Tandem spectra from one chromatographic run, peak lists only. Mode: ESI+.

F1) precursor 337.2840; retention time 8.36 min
67.0513(8.2) | 67.0570(20.1) | 69.0715(10.5) | 77.0423(11.4) | 79.0573(35.1) | 81.0734(91.8) | 83.0898(10.8) | 91.0441(8.7) | 91.0487(15.0) | 91.0573(33.6) | 93.0726(34.0) | 94.0766(8.3) | 95.0888(100.0) | 96.0927(12.2) | 97.1044(9.3) | 105.0618(13.4) | 107.0895(19.8) | 109.1058(21.6) | 119.0884(22.9) | 123.0752(16.3) | 131.0975(11.1) | 135.1235(8.0)

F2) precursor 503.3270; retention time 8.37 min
84.0830(7.2) | 94.0803(3.5) | 110.0766(5.0) | 121.1028(3.8) | 132.1083(5.6) | 133.1066(14.7) | 159.1261(4.0) | 169.9146(3.5) | 303.2792(4.3) | 309.2027(6.3) | 327.2200(5.0) | 336.2349(4.1) | 389.2581(37.0) | 390.2576(18.6) | 441.3289(27.8) | 442.3329(9.3) | 457.2719(9.2) | 459.3323(18.7) | 460.3378(14.2) | 485.3129(14.5) | 486.3460(7.4) | 503.3274(100.0)

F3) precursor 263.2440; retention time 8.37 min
65.0424(12.0) | 67.0594(26.1) | 77.0428(39.6) | 79.0571(72.5) | 80.0651(7.6) | 81.0733(100.0) | 82.0760(5.7) | 91.0577(76.0) | 93.0739(48.4) | 95.0895(94.6) | 96.0833(5.5) | 97.0681(7.9) | 103.0610(6.3) | 105.0745(51.0) | 107.0896(23.3) | 109.1059(22.3) | 119.0897(25.1) | 120.0937(6.5) | 121.1030(14.6) | 128.0799(7.1) | 131.0886(6.3) | 133.1054(14.9)

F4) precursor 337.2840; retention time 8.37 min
67.0586(23.6) | 77.0415(20.4) | 79.0563(25.4) | 81.0739(60.9) | 83.0884(7.5) | 85.0717(7.7) | 91.0555(13.1) | 91.0574(20.0) | 91.0648(24.3) | 93.0742(30.7) | 95.0907(100.0) | 104.0713(10.8) | 105.0733(70.4) | 109.1052(46.4) | 110.1127(7.4) | 119.1325(9.6) | 123.1218(17.6) | 131.0818(7.4) | 145.1084(8.8) | 171.1167(7.5) | 217.7755(7.3) | 276.9120(9.8)

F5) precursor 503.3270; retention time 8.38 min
71.0643(4.2) | 81.0791(8.1) | 91.0538(19.9) | 126.9814(6.5) | 133.1027(4.7) | 169.0376(4.5) | 221.1525(4.5) | 302.3022(5.3) | 308.1646(7.7) | 335.1685(6.1) | 338.1890(5.6) | 359.1975(4.7) | 389.2533(54.3) | 390.2604(16.5) | 413.1334(5.4) | 434.1276(4.6) | 441.3294(30.5) | 442.3185(10.8) | 459.3354(49.9) | 460.3261(9.2) | 486.3170(6.2) | 503.3255(100.0)

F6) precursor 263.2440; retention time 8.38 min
65.0422(7.4) | 67.0576(35.0) | 77.0431(8.7) | 79.0578(53.3) | 81.0745(100.0) | 82.0786(8.6) | 83.0861(6.7) | 91.0569(94.2) | 92.0576(8.7) | 93.0742(35.0) | 95.0890(81.8) | 103.0590(8.5) | 105.0744(48.5) | 106.0798(9.5) | 107.0648(6.3) | 107.0898(16.4) | 109.1047(16.1) | 119.0886(27.2) | 121.1052(12.8) | 132.9102(6.5) | 133.1001(9.6) | 147.1239(9.0)

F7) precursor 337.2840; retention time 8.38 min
67.0582(29.5) | 77.0422(11.5) | 79.0599(28.5) | 80.0619(11.5) | 81.0575(10.7) | 81.0752(74.0) | 91.0563(38.0) | 93.0746(66.8) | 95.0889(100.0) | 96.0924(19.0) | 97.1039(9.9) | 105.0726(44.0) | 105.0841(11.4) | 107.0906(30.9) | 109.1033(71.5) | 117.0723(12.3) | 121.1025(30.1) | 123.1175(17.6) | 133.1013(14.3) | 145.1062(10.1) | 175.1540(9.5) | 277.9037(13.1)

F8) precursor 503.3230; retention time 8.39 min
91.0564(9.4) | 105.0385(4.9) | 133.1051(17.4) | 144.0610(7.5) | 149.0060(7.3) | 155.9905(6.3) | 167.0201(5.1) | 197.1342(4.9) | 277.0992(5.3) | 309.1910(11.4) | 335.1736(11.8) | 336.1766(8.9) | 337.1898(15.7) | 389.2534(44.0) | 407.9005(5.6) | 441.3163(16.5) | 458.3305(5.1) | 459.3178(6.2) | 459.3464(13.2) | 485.3189(13.5) | 486.3195(8.9) | 503.3264(100.0)

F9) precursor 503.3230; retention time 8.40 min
85.0319(35.1) | 92.0641(8.7) | 97.0689(16.9) | 127.0821(16.4) | 133.1062(25.6) | 144.1037(7.5) | 197.1408(15.7) | 205.9343(8.2) | 246.9341(8.0) | 379.1752(12.2) | 389.2556(46.3) | 390.2629(10.9) | 397.8512(9.7) | 441.3065(9.2) | 441.3215(13.6) | 441.3389(50.4) | 459.2878(8.2) | 459.3156(14.7) | 485.3056(43.8) | 486.3226(8.2) | 487.4045(12.7) | 503.3268(100.0)

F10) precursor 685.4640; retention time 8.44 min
72.0838(7.5) | 86.1017(56.9) | 132.1022(9.1) | 154.1629(8.2) | 183.1187(12.9) | 185.1699(9.4) | 186.1702(7.4) | 199.1857(100.0) | 200.1863(7.8) | 201.1313(45.4) | 213.1640(14.1) | 215.1059(12.7) | 227.1818(91.8) | 228.1853(7.7) | 229.1302(28.0) | 245.1908(6.1) | 281.2301(6.5) | 314.3427(5.9) | 328.1971(26.5) | 395.2721(18.2) | 413.2847(8.3) | 441.2867(10.7)

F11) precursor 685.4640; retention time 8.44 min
86.0996(51.6) | 87.1052(7.0) | 155.1171(5.2) | 166.0845(6.0) | 183.1197(9.1) | 185.1720(8.9) | 187.1148(6.4) | 199.1879(100.0) | 200.1876(15.6) | 201.1284(52.9) | 213.1696(13.1) | 215.1074(7.0) | 227.1802(34.1) | 228.1864(13.6) | 229.1224(11.7) | 230.1313(6.7) | 245.1934(8.1) | 328.1998(20.8) | 329.2021(10.1) | 342.2119(10.9) | 395.2780(7.0) | 441.2880(10.0)

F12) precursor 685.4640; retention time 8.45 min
72.0869(10.6) | 86.1007(88.5) | 87.1037(14.1) | 154.1652(11.6) | 155.1167(9.9) | 183.1144(12.1) | 185.1691(18.1) | 199.1862(100.0) | 200.1924(10.9) | 201.1294(53.7) | 215.1133(9.7) | 227.1843(60.9) | 228.1875(10.3) | 229.1215(14.7) | 245.1894(12.4) | 267.2480(27.2) | 295.2307(16.4) | 328.1990(27.6) | 329.2061(7.6) | 342.2119(7.6) | 395.2743(14.9) | 554.3605(8.4)

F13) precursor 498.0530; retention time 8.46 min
245.9190(5.5) | 320.9283(6.8) | 328.9066(26.6) | 330.9014(11.2) | 339.9162(5.4) | 354.0201(6.5) | 360.9569(5.2) | 361.9505(8.0) | 368.9214(24.2) | 370.9180(13.1) | 411.9933(11.4) | 423.9826(5.9) | 446.0466(5.2) | 454.0240(100.0) | 455.0266(20.0) | 456.0244(57.0) | 457.0267(8.6) | 480.0412(77.1) | 481.0439(13.5) | 482.0418(34.4) | 483.0444(8.5) | 498.0481(7.6)

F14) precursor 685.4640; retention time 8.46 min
86.0996(72.3) | 169.0944(7.9) | 183.1099(7.9) | 185.1700(7.0) | 199.1856(100.0) | 200.1884(10.0) | 201.1277(41.0) | 202.1410(7.4) | 213.1665(9.0) | 214.1708(10.3) | 215.1120(16.0) | 227.1817(42.0) | 229.1256(24.7) | 245.1958(5.2) | 267.2542(6.1) | 328.1967(21.2) | 342.2020(10.9) | 343.2143(9.2) | 395.2725(14.1) | 441.2811(8.5) | 455.3028(6.9) | 513.2648(5.9)

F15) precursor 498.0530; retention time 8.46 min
296.9327(4.6) | 308.9324(4.6) | 322.9255(7.3) | 326.9144(6.4) | 328.9057(17.8) | 329.9023(4.6) | 330.9085(6.8) | 336.9054(5.9) | 337.9901(4.8) | 361.9595(11.3) | 368.9265(11.9) | 370.9207(8.3) | 383.9256(4.8) | 448.0605(5.3) | 454.0255(100.0) | 455.0283(17.7) | 456.0217(47.1) | 457.0242(13.7) | 480.0421(60.0) | 481.0405(16.2) | 482.0408(32.7) | 483.0409(8.7)

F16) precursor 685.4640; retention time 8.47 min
86.1002(77.7) | 132.1069(7.1) | 144.0971(7.1) | 154.1630(21.9) | 183.1156(8.9) | 185.1665(15.5) | 187.1124(9.2) | 199.1844(100.0) | 200.1920(19.5) | 201.1293(77.1) | 202.1322(17.0) | 215.1096(13.1) | 227.1828(84.3) | 230.1108(8.3) | 256.2138(6.6) | 279.1834(10.1) | 295.2468(13.6) | 296.2042(7.7) | 296.2531(11.1) | 328.1980(22.9) | 395.2766(24.3) | 616.3934(7.0)

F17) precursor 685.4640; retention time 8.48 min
86.1012(66.1) | 185.1757(9.7) | 186.1715(8.0) | 199.1879(100.0) | 200.1881(24.9) | 201.1287(35.4) | 213.1689(8.6) | 227.1816(79.7) | 228.1853(16.7) | 229.1259(15.4) | 245.2047(6.8) | 267.2460(14.6) | 268.2523(7.3) | 282.1825(6.9) | 283.1853(7.1) | 295.2495(10.2) | 296.2133(10.0) | 297.1928(9.8) | 328.1958(20.9) | 342.2105(12.8) | 350.2498(6.5) | 395.2704(6.5)

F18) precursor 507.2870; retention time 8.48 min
86.0981(2.6) | 91.0571(3.0) | 98.9869(4.6) | 112.1170(3.0) | 143.0893(2.8) | 155.1215(2.8) | 156.0975(2.9) | 157.0925(2.8) | 158.1174(6.9) | 159.1478(2.8) | 177.0126(3.8) | 178.0868(2.6) | 291.9701(5.4) | 342.2788(6.2) | 359.1934(19.6) | 360.1999(3.8) | 369.3686(2.8) | 403.3287(2.8) | 434.0942(2.9) | 448.4070(5.6) | 497.5766(12.4) | 507.2823(100.0)

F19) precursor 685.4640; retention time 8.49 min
86.0995(100.0) | 87.1059(17.8) | 157.1761(10.1) | 185.1695(8.0) | 199.1851(93.1) | 200.1886(9.4) | 201.1283(44.9) | 202.1345(17.4) | 207.1653(14.1) | 213.1644(15.7) | 215.1031(18.9) | 227.1872(47.2) | 228.1848(11.6) | 253.2390(11.9) | 267.2561(8.4) | 281.2286(10.6) | 296.2070(10.4) | 296.2372(11.7) | 328.1819(17.4) | 330.9475(20.6) | 343.0229(8.7) | 454.0399(9.9)

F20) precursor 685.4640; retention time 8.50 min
86.0999(52.2) | 125.0993(5.9) | 169.1018(22.3) | 183.1169(22.5) | 185.1721(9.6) | 187.1150(8.2) | 199.1863(100.0) | 200.1910(8.2) | 201.1264(61.1) | 202.1273(9.4) | 213.1760(10.6) | 222.0400(8.2) | 227.1809(90.8) | 229.1236(16.2) | 267.2540(22.3) | 282.1957(7.8) | 328.2015(23.5) | 342.2025(8.0) | 350.3600(6.1) | 396.2542(17.4) | 423.2863(6.4) | 441.2791(8.2)

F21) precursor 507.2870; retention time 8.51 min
86.1011(5.4) | 95.0889(2.0) | 113.0044(2.5) | 133.1093(2.5) | 135.1234(3.0) | 171.0926(2.0) | 198.9706(3.6) | 200.1716(16.1) | 241.0672(2.0) | 245.1145(2.0) | 246.1446(3.5) | 260.0961(2.6) | 269.9283(2.3) | 296.2092(8.1) | 297.0046(4.2) | 317.1606(2.2) | 320.0004(2.0) | 348.1700(2.0) | 359.1824(9.0) | 359.2030(7.4) | 360.2199(2.0) | 507.2886(100.0)

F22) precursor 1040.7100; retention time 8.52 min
86.0995(8.4) | 199.1875(10.2) | 201.1286(5.8) | 226.2229(8.0) | 227.1825(17.4) | 328.1977(10.2) | 328.2563(7.1) | 356.2515(100.0) | 357.2555(8.7) | 441.2800(15.5) | 451.3288(4.5) | 469.3391(46.5) | 470.3420(9.0) | 582.4301(9.0) | 685.4629(6.8)

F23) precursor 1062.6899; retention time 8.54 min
391.2743(1.1) | 463.2677(4.2) | 562.3207(0.9) | 594.3633(5.9) | 675.4802(2.0) | 707.4463(18.6) | 708.4467(6.8) | 746.4257(1.2) | 746.5156(4.3) | 747.5173(1.4) | 818.5049(15.9) | 819.5168(4.9) | 820.5273(1.1) | 836.4942(4.6) | 836.5342(1.3) | 837.5280(3.7) | 932.5885(0.9) | 936.1304(1.2) | 949.6044(8.4) | 950.6047(5.8) | 1045.6644(1.6) | 1062.6882(100.0)

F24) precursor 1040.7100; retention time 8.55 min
86.0999(14.3) | 185.1725(4.9) | 199.1869(16.5) | 201.1280(10.4) | 226.2184(5.4) | 227.1835(21.5) | 229.1257(4.2) | 245.1914(5.8) | 326.2520(6.6) | 328.1955(10.0) | 328.2560(13.1) | 342.2095(5.6) | 356.2528(100.0) | 357.2542(16.2) | 360.2221(4.4) | 441.2817(22.1) | 442.2858(4.6) | 469.3372(53.2) | 470.3452(8.3) | 582.4238(14.3) | 685.4689(7.8) | 686.4721(5.6)

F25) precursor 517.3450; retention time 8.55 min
72.0861(15.4) | 84.0485(22.6) | 86.1015(93.1) | 102.0592(36.4) | 121.1040(13.6) | 132.1046(23.1) | 140.1505(19.5) | 157.1752(17.7) | 199.1878(33.8) | 226.2228(26.7) | 245.0874(15.9) | 253.2177(13.1) | 254.1323(19.0) | 282.1008(26.9) | 328.2595(13.8) | 356.2482(27.4) | 370.2094(13.1) | 445.3492(15.1) | 474.3400(11.3) | 487.3314(26.7) | 488.3497(13.1) | 517.3449(100.0)

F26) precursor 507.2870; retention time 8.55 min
84.0477(4.0) | 95.0164(4.1) | 109.1144(4.0) | 121.0689(4.0) | 125.0943(4.3) | 126.0413(4.1) | 157.1038(4.5) | 158.9284(23.6) | 173.1403(5.9) | 201.1366(4.0) | 203.0886(4.3) | 209.1422(5.0) | 264.2400(4.7) | 306.3566(4.1) | 318.9334(4.7) | 340.8821(9.5) | 346.2801(10.2) | 359.1896(8.4) | 448.0406(7.6) | 469.0413(4.5) | 492.5309(6.9) | 507.2884(100.0)

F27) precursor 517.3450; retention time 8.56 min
86.0995(67.4) | 100.0809(12.7) | 102.0610(46.3) | 132.1067(23.2) | 148.0533(13.1) | 183.1145(10.3) | 199.1865(44.5) | 201.1282(17.5) | 215.1116(17.1) | 223.1767(25.6) | 244.2839(14.0) | 245.2002(16.0) | 265.2925(10.5) | 313.2470(11.4) | 328.1907(14.7) | 331.3403(8.8) | 356.2504(19.8) | 362.2295(17.7) | 487.2753(11.2) | 487.3304(59.5) | 487.3624(9.5) | 517.3486(100.0)

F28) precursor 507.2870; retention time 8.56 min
84.0514(7.3) | 124.0408(5.3) | 130.0582(4.7) | 171.0731(11.6) | 219.0161(5.3) | 223.1850(14.2) | 254.2822(5.1) | 273.1276(6.1) | 284.1509(8.5) | 292.0651(4.7) | 296.9289(4.9) | 311.0333(5.9) | 359.1908(17.5) | 361.2726(6.5) | 366.2513(4.9) | 372.3043(4.7) | 376.2649(22.2) | 416.1751(4.7) | 433.3038(5.9) | 489.2657(5.1) | 491.1505(7.5) | 507.2830(100.0)

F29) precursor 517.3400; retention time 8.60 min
72.0863(8.8) | 81.0731(5.9) | 84.0479(15.5) | 86.1008(100.0) | 87.1016(7.9) | 109.1010(12.6) | 132.1050(7.8) | 142.0902(6.8) | 166.0912(8.5) | 185.1712(6.3) | 195.1801(8.7) | 199.1883(17.9) | 201.1278(39.2) | 215.1497(7.6) | 223.1757(31.0) | 227.1818(8.5) | 229.1259(8.2) | 267.2460(13.1) | 328.1953(6.5) | 363.2182(8.5) | 441.3128(6.9) | 517.3450(30.4)

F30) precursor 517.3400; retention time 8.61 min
72.0847(18.1) | 81.0739(21.8) | 84.0500(11.0) | 86.1009(100.0) | 102.0554(7.6) | 117.0759(8.8) | 132.1063(13.0) | 170.1231(16.2) | 182.1695(7.2) | 183.1204(9.9) | 185.1726(11.5) | 199.1921(11.6) | 201.1302(49.6) | 223.1746(27.3) | 223.2014(9.1) | 227.1822(13.1) | 251.0576(7.6) | 306.2132(7.6) | 352.2138(12.8) | 485.3280(7.1) | 487.3282(11.8) | 517.3401(37.8)

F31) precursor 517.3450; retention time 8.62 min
72.0830(8.2) | 81.0749(11.5) | 84.0485(10.6) | 84.0763(10.9) | 85.0329(7.1) | 86.1008(100.0) | 95.0918(7.0) | 102.0577(17.5) | 141.1078(12.7) | 183.1165(11.2) | 185.1707(10.9) | 195.1875(9.9) | 199.1865(26.5) | 200.1780(7.9) | 201.1298(23.9) | 215.1076(8.8) | 223.1719(20.4) | 240.1987(11.7) | 245.1872(8.0) | 419.2870(8.1) | 487.3203(10.5) | 517.3378(47.1)

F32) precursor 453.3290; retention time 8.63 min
85.0620(26.8) | 97.0678(28.0) | 147.0879(30.5) | 154.1482(32.9) | 172.0836(31.7) | 189.0264(28.0) | 193.0997(100.0) | 207.1267(29.3) | 238.8660(40.2) | 255.0395(32.9) | 256.2383(34.2) | 310.0063(62.2) | 312.2893(37.8)

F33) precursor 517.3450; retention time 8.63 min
84.0494(16.6) | 86.1001(100.0) | 102.0606(12.7) | 128.0815(9.3) | 154.1637(7.0) | 156.1071(6.9) | 187.1508(7.4) | 195.1827(14.5) | 199.1837(27.6) | 200.1947(7.6) | 201.1279(33.6) | 202.1342(9.4) | 215.1431(10.9) | 223.1769(19.2) | 224.1800(7.6) | 229.1276(9.3) | 255.1428(8.3) | 352.2236(11.8) | 487.3314(14.8) | 488.3277(6.9) | 498.4790(6.9) | 517.3428(61.9)

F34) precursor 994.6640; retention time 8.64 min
86.1013(43.2) | 199.1876(45.3) | 201.1296(44.7) | 227.1833(52.1) | 229.1276(18.4) | 245.1912(22.5) | 283.2084(22.3) | 296.2041(23.3) | 310.2079(63.1) | 311.2119(23.1) | 326.2533(17.6) | 328.1892(20.5) | 328.2184(100.0) | 342.2122(32.0) | 395.2757(23.5) | 423.2923(45.1) | 441.2820(70.0) | 441.3075(33.4) | 442.2918(25.0) | 536.3770(21.4) | 554.3964(21.0) | 685.4633(32.7)

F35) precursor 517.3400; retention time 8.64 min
72.0835(12.0) | 84.0487(18.6) | 86.1001(100.0) | 97.0694(8.7) | 102.0563(11.4) | 107.0913(17.9) | 131.0904(10.1) | 132.1062(24.2) | 154.1644(16.2) | 156.1031(13.7) | 183.1214(11.6) | 199.1867(8.2) | 201.1288(50.1) | 223.1771(28.3) | 245.1906(13.5) | 267.2567(7.8) | 437.3262(10.7) | 474.0657(17.6) | 485.3197(8.8) | 487.3287(15.9) | 488.3307(9.5) | 517.3391(46.9)

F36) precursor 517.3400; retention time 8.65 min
72.0856(12.9) | 84.0452(23.8) | 86.0990(64.9) | 102.0605(9.1) | 185.1698(33.7) | 201.1312(20.7) | 212.1022(7.8) | 215.1438(12.3) | 223.1792(26.2) | 226.2651(8.6) | 267.2596(10.7) | 296.2029(9.4) | 342.1943(10.3) | 361.2229(18.3) | 363.2002(15.0) | 371.2305(7.9) | 404.2713(11.9) | 441.3051(14.4) | 471.2263(11.1) | 473.3400(12.2) | 487.3287(22.1) | 517.3339(100.0)

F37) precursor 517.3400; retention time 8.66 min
84.0497(20.6) | 86.0998(90.3) | 102.0587(40.0) | 107.0870(21.8) | 132.1043(11.5) | 153.1120(13.3) | 161.0637(11.9) | 185.1735(17.5) | 199.1828(33.4) | 201.1294(40.9) | 223.1756(66.5) | 269.1176(15.7) | 324.2173(12.9) | 352.2229(10.8) | 361.1819(20.8) | 409.1795(13.8) | 447.1148(11.5) | 456.7942(20.8) | 475.3719(16.1) | 487.3141(18.0) | 488.3239(11.9) | 517.3398(100.0)

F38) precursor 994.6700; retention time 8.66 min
86.1026(17.0) | 198.1858(17.4) | 199.1855(68.5) | 201.1298(34.1) | 213.1676(21.4) | 227.1810(81.3) | 229.1225(19.5) | 245.1902(32.0) | 310.2092(54.2) | 328.1941(39.7) | 328.2261(39.4) | 329.2211(27.7) | 342.2122(22.6) | 360.2201(17.5) | 395.2715(28.2) | 423.2940(31.0) | 441.2783(32.3) | 441.3016(100.0) | 442.3021(21.5) | 527.3571(24.0) | 536.3652(28.3) | 554.3915(24.2)

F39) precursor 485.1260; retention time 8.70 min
119.0910(4.8) | 128.0647(5.2) | 132.0464(4.8) | 136.0622(4.6) | 155.0947(4.6) | 180.9826(5.2) | 183.1197(4.4) | 191.1087(4.6) | 215.1021(5.8) | 219.1787(22.2) | 227.9599(4.4) | 281.0967(5.0) | 293.8016(4.4) | 296.1345(10.0) | 371.0602(5.0) | 386.1329(4.8) | 386.1904(4.6) | 409.0173(5.6) | 411.3383(4.4) | 441.3076(4.6) | 485.1252(100.0)

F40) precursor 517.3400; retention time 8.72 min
67.0602(10.2) | 77.0408(14.0) | 84.0479(28.2) | 86.0999(100.0) | 102.0606(12.4) | 126.0546(15.0) | 155.1493(15.4) | 156.1072(9.8) | 187.1141(9.5) | 199.1887(32.0) | 201.1314(47.8) | 223.1743(28.3) | 227.1757(14.2) | 229.1241(17.1) | 254.1405(8.0) | 359.2287(7.7) | 403.7257(8.6) | 408.2363(20.6) | 473.3652(11.4) | 487.3343(11.2) | 508.2879(7.7) | 517.3394(20.5)

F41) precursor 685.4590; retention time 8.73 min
86.1005(79.5) | 138.1001(6.8) | 141.1084(11.2) | 183.1192(18.7) | 185.1717(11.4) | 199.1867(100.0) | 201.1297(81.2) | 213.1654(19.2) | 215.1040(7.9) | 227.1852(52.4) | 228.1934(11.1) | 229.1277(22.2) | 240.2438(18.8) | 245.1977(7.3) | 253.2349(7.3) | 267.2484(16.8) | 296.2029(7.2) | 328.1938(36.8) | 342.2126(12.1) | 342.2273(6.4) | 392.1036(7.2) | 506.2609(8.8)

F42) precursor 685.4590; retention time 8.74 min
86.1001(84.0) | 87.1040(20.7) | 155.1222(5.9) | 183.1261(8.8) | 185.1714(21.9) | 199.1860(100.0) | 200.1913(18.6) | 201.1286(70.9) | 202.1304(22.6) | 215.1087(11.1) | 227.1832(77.6) | 229.1236(45.2) | 245.1859(6.1) | 253.2341(11.1) | 267.2534(18.3) | 282.1933(6.5) | 295.2494(11.1) | 328.1951(31.2) | 329.1958(10.4) | 342.2126(9.6) | 414.2879(16.0) | 441.2809(12.1)

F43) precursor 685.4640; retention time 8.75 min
86.1003(72.8) | 132.1051(6.1) | 185.1739(11.9) | 199.1878(100.0) | 200.1934(6.5) | 201.1322(50.3) | 202.1279(5.5) | 213.1662(12.6) | 215.1050(12.9) | 227.1833(61.3) | 229.1274(17.6) | 245.1946(8.2) | 267.2529(8.1) | 296.2066(12.2) | 297.1884(10.7) | 328.1968(17.8) | 329.1935(4.4) | 342.2194(6.4) | 395.2815(5.1) | 441.2846(11.0)

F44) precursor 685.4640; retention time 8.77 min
86.1006(48.5) | 154.1650(5.8) | 185.1716(13.3) | 187.1129(4.6) | 199.1863(100.0) | 200.1906(9.3) | 201.1307(47.0) | 213.1636(4.2) | 215.1088(9.7) | 227.1826(54.3) | 228.1868(8.1) | 229.1216(10.2) | 245.1924(6.0) | 253.2366(4.8) | 267.2494(10.6) | 296.2130(6.4) | 328.1961(26.9) | 342.2090(11.9) | 396.2592(7.8)

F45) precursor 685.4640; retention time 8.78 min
86.1010(65.6) | 155.1209(5.0) | 183.1169(11.3) | 185.1719(21.6) | 187.1121(5.9) | 199.1864(100.0) | 200.1876(10.2) | 201.1295(80.8) | 215.1121(5.8) | 227.1798(78.5) | 229.1260(22.8) | 245.1957(13.2) | 267.2427(8.9) | 282.1954(5.4) | 295.2512(5.2) | 296.2012(5.9) | 328.1978(26.8) | 342.2102(19.2) | 395.2775(7.3) | 441.2760(6.3) | 455.2960(5.4) | 526.3773(6.9)

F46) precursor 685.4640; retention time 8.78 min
86.1005(64.9) | 154.1618(7.0) | 183.1183(11.9) | 185.1748(10.2) | 186.1721(4.5) | 199.1873(100.0) | 200.1910(14.7) | 201.1302(50.0) | 213.1676(6.1) | 215.1082(12.9) | 227.1827(64.8) | 228.1870(5.9) | 229.1257(24.5) | 245.1967(7.9) | 253.2334(4.7) | 267.2473(8.0) | 295.2475(5.2) | 328.1966(22.4) | 342.2075(8.1) | 343.2230(4.3) | 396.2628(5.9) | 441.2929(5.8)

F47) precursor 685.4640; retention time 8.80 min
86.0997(54.9) | 87.1053(4.9) | 183.1160(15.0) | 185.1713(13.6) | 199.1868(100.0) | 200.1931(16.7) | 201.1285(61.1) | 213.1672(9.9) | 215.1062(13.8) | 227.1812(53.2) | 228.1855(8.8) | 229.1243(22.4) | 230.1253(5.8) | 245.1941(5.4) | 253.2347(5.6) | 297.1878(4.4) | 325.1891(4.6) | 328.1972(20.0) | 329.2048(7.7) | 342.2114(12.2) | 396.2618(5.1) | 441.2769(13.6)

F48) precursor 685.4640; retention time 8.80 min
72.0845(8.6) | 86.1012(59.4) | 132.1066(4.3) | 183.1192(9.2) | 185.1751(18.3) | 199.1878(100.0) | 200.1891(10.5) | 201.1284(44.7) | 215.1147(16.5) | 227.1820(49.5) | 228.1835(10.1) | 229.1271(16.5) | 245.1939(7.3) | 253.2430(5.1) | 281.2262(7.8) | 295.2408(7.2) | 296.2035(5.5) | 328.1995(16.8) | 342.2119(8.3) | 343.2079(6.3) | 395.2750(16.7) | 441.2869(10.9)

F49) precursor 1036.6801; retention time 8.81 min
86.1002(73.8) | 199.1864(50.2) | 201.1298(47.2) | 223.1761(23.1) | 227.1814(64.4) | 229.1249(30.8) | 245.1935(38.2) | 328.1954(54.4) | 342.2122(36.8) | 352.2200(50.8) | 360.2238(14.1) | 370.2294(47.5) | 395.2750(17.8) | 437.3105(18.4) | 441.2821(54.2) | 455.3049(15.5) | 465.3090(100.0) | 466.3058(14.9) | 483.3192(40.2) | 578.3949(38.2) | 596.4062(15.3) | 685.4683(33.1)

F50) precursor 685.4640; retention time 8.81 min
72.0870(7.0) | 86.1009(78.3) | 132.1140(8.6) | 154.1652(12.6) | 169.0936(7.9) | 185.1705(13.3) | 187.1131(8.0) | 199.1879(81.4) | 200.1909(17.4) | 201.1299(45.9) | 215.1095(18.5) | 227.1819(100.0) | 228.1814(6.6) | 229.1186(11.5) | 245.1981(12.1) | 255.1761(6.2) | 281.2364(10.1) | 296.2034(6.6) | 328.2018(37.9) | 342.2121(32.8) | 441.2925(6.2) | 455.2921(5.9)

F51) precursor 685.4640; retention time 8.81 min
86.1009(42.3) | 154.1633(6.0) | 155.1245(4.5) | 183.1157(8.6) | 185.1704(17.0) | 187.1141(10.2) | 199.1866(100.0) | 200.1903(4.2) | 201.1285(41.4) | 213.1685(4.0) | 227.1842(45.2) | 229.1254(16.1) | 267.2462(4.3) | 296.2068(4.2) | 328.1997(21.1) | 338.1801(4.5) | 413.2786(5.1) | 441.2834(4.3) | 539.2609(9.7)

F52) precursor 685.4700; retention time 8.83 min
86.1007(47.5) | 87.0045(5.2) | 87.0988(8.7) | 154.1594(6.9) | 183.1185(6.3) | 185.1698(10.9) | 187.1061(10.3) | 199.1875(100.0) | 200.1895(12.8) | 201.1290(50.6) | 215.1090(14.1) | 227.1818(54.5) | 229.1197(6.2) | 229.1328(18.9) | 231.1367(8.3) | 267.2498(8.7) | 295.2493(9.8) | 328.1981(23.1) | 342.2200(7.1) | 406.1254(18.6) | 413.2984(7.5) | 441.2883(6.3)

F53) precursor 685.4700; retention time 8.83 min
86.1002(100.0) | 141.1142(6.6) | 185.1695(42.3) | 199.1880(75.2) | 200.1939(13.0) | 201.1290(61.2) | 202.1331(8.0) | 213.1629(10.6) | 215.1137(14.9) | 227.1797(65.6) | 229.1254(27.0) | 240.2437(9.2) | 245.2018(7.2) | 267.2494(11.5) | 295.2475(8.9) | 296.2028(7.6) | 328.1951(27.0) | 342.2116(17.2) | 343.2297(7.0) | 427.2626(8.0) | 448.1417(7.1) | 554.3743(7.8)

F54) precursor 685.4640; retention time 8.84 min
86.0994(100.0) | 117.1061(10.5) | 154.1630(34.7) | 185.1732(11.6) | 199.1885(77.1) | 200.1904(10.3) | 201.1284(93.2) | 213.1607(21.4) | 227.1833(66.2) | 229.1321(16.0) | 244.1945(11.8) | 267.2524(14.8) | 283.1477(12.2) | 295.2535(16.7) | 296.2103(16.9) | 300.2014(10.1) | 328.1863(13.7) | 342.2042(25.3) | 406.1214(9.9) | 420.1152(16.1) | 441.2886(12.9) | 548.2853(10.1)

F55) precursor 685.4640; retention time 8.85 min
86.0993(48.4) | 87.1068(10.7) | 132.1046(9.6) | 183.1199(13.0) | 185.1700(31.4) | 199.1868(100.0) | 200.2034(10.7) | 201.1272(45.9) | 202.1368(12.4) | 215.1070(35.2) | 216.1163(15.3) | 227.1855(83.8) | 229.1202(19.2) | 253.2327(13.4) | 267.2495(14.9) | 295.2498(10.0) | 325.1867(19.8) | 328.1885(37.3) | 342.2140(10.9) | 448.1293(11.7) | 457.1141(18.8) | 460.1155(10.2)

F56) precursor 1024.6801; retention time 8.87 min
86.1003(52.8) | 199.1884(77.1) | 201.1298(46.0) | 217.0890(24.5) | 227.1836(74.0) | 245.1927(21.8) | 283.2072(24.7) | 312.1691(36.8) | 328.2321(20.6) | 330.1734(68.1) | 338.2413(92.8) | 342.2142(22.3) | 356.2549(100.0) | 360.2207(25.8) | 397.2572(49.9) | 398.2415(45.1) | 425.2493(44.3) | 443.2592(88.9) | 451.3309(34.6) | 469.3397(60.6) | 556.3433(22.5) | 687.4380(39.9)

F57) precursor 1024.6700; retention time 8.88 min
86.1002(65.7) | 199.1882(69.5) | 201.1323(46.8) | 227.1842(72.5) | 229.1248(23.9) | 245.1943(56.7) | 283.2113(24.5) | 312.1630(42.2) | 330.1766(100.0) | 338.2408(93.7) | 356.2511(91.4) | 397.2535(39.0) | 415.2694(36.1) | 425.2462(69.9) | 443.2643(68.6) | 451.3228(44.1) | 461.2681(31.9) | 469.3405(36.3) | 554.4269(24.9) | 582.4208(22.4) | 669.4395(22.8) | 687.4302(35.8)

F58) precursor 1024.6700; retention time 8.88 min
86.1014(62.3) | 199.1875(49.2) | 201.1289(58.2) | 227.1799(94.9) | 229.1251(30.8) | 245.1949(52.1) | 283.2047(38.3) | 328.2340(35.2) | 330.1763(62.8) | 338.2392(93.7) | 342.2051(34.1) | 356.2512(94.6) | 397.2555(43.1) | 425.2607(34.5) | 441.3329(29.1) | 443.2601(100.0) | 444.2632(28.8) | 451.3264(35.3) | 469.3388(38.1) | 511.3161(39.4) | 556.3431(45.5) | 687.4358(61.7)

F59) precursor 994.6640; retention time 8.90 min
86.1003(35.1) | 185.1699(12.2) | 199.1869(58.2) | 200.1819(10.3) | 201.1293(27.2) | 227.1824(53.1) | 229.1251(19.3) | 245.1921(19.9) | 283.2096(9.7) | 310.2091(58.9) | 311.2109(15.6) | 328.2117(90.4) | 329.2238(9.5) | 342.2138(31.0) | 395.2800(22.2) | 413.3022(11.9) | 423.2927(37.1) | 441.2969(100.0) | 442.3036(13.6) | 455.3026(10.4) | 554.3873(19.7) | 685.4622(27.5)

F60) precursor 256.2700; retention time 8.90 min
69.0728(9.7) | 71.0538(5.4) | 74.0224(6.2) | 74.0646(28.7) | 88.0785(100.0) | 95.0893(5.6) | 97.0736(8.5) | 97.1004(6.8) | 102.0957(30.8) | 102.1208(7.6) | 114.1288(9.5) | 116.1104(27.5) | 130.1293(12.0) | 141.0723(6.4) | 142.0873(5.6) | 145.1059(23.8) | 147.1270(8.7) | 166.0751(12.0) | 172.1824(15.3) | 184.1171(8.5) | 213.0839(6.0) | 256.2691(77.3)
